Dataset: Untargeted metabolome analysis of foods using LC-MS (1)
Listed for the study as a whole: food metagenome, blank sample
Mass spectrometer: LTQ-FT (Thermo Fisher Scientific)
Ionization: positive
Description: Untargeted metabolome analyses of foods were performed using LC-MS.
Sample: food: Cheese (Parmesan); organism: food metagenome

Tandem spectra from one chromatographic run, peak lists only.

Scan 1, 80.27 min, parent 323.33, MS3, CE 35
135.123 (17) / 149.189 (6) / 153.164 (5) / 163.092 (9) / 168.925 (13) / 177.387 (5) / 183.036 (16) / 185.060 (4)
197.199 (12) / 199.323 (5) / 211.146 (6) / 213.190 (6) / 245.256 (14) / 247.283 (28) / 267.254 (10) / 281.303 (12)
286.808 (4) / 305.309 (100)

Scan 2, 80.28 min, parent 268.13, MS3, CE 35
212.083 (100) / 252.120 (5)

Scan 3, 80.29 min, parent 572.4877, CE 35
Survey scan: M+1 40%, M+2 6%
299.287 (16) / 327.288 (58) / 355.254 (22) / 383.392 (45) / 411.354 (18) / 425.398 (1) / 439.447 (100) / 513.510 (3)
526.224 (3) / 554.241 (7) / 562.792 (2)

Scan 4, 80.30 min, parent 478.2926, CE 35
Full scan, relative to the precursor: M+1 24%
245.480 (1) / 337.387 (100) / 417.222 (2) / 460.294 (24)

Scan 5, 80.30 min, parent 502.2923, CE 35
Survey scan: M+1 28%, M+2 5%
284.709 (3) / 330.984 (3) / 334.333 (3) / 345.201 (5) / 355.121 (6) / 362.292 (44) / 363.318 (100) / 387.196 (8)
442.278 (10) / 443.491 (14) / 460.219 (3) / 472.452 (3) / 473.841 (6) / 474.459 (5) / 479.462 (5) / 484.686 (14)
485.368 (63) / 486.363 (96)

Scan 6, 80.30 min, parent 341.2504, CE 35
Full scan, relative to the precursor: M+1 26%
148.957 (2) / 161.036 (2) / 163.072 (2) / 169.078 (1) / 188.882 (2) / 217.239 (2) / 230.918 (1) / 245.260 (3)
247.157 (3) / 269.228 (2) / 297.259 (1) / 299.325 (3) / 305.261 (5) / 323.353 (100)

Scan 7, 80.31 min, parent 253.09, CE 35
84.946 (5) / 106.992 (5) / 128.899 (23) / 135.113 (20) / 140.824 (9) / 151.066 (71) / 161.150 (13) / 162.051 (9)
185.224 (17) / 189.099 (5) / 197.220 (5) / 215.248 (5) / 235.005 (100) / 238.089 (44)

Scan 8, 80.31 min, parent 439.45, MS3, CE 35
154.664 (40) / 183.156 (100) / 210.873 (33) / 239.233 (83)

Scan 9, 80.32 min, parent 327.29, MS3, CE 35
98.837 (33) / 126.890 (9) / 155.116 (100)

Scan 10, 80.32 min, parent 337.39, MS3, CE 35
96.904 (12) / 106.921 (20) / 121.091 (22) / 123.116 (23) / 133.090 (39) / 137.028 (39) / 147.162 (38) / 149.027 (18)
161.035 (24) / 163.014 (41) / 165.183 (19) / 175.123 (51) / 177.144 (20) / 179.132 (11) / 185.091 (13) / 189.142 (28)
245.283 (30) / 263.191 (100)

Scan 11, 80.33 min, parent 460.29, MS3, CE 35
155.229 (8) / 173.122 (23) / 177.327 (39) / 245.359 (47) / 263.390 (59) / 305.748 (14) / 306.607 (10) / 337.776 (24)
417.222 (100) / 442.630 (40) / 445.305 (19)

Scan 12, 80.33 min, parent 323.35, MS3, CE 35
137.177 (6) / 141.245 (13) / 143.081 (7) / 151.108 (5) / 161.203 (5) / 169.245 (5) / 183.093 (33) / 184.910 (6)
203.067 (13) / 207.161 (7) / 213.078 (6) / 227.114 (7) / 233.957 (6) / 245.034 (6) / 247.112 (9) / 285.248 (4)
303.440 (13) / 305.341 (100)
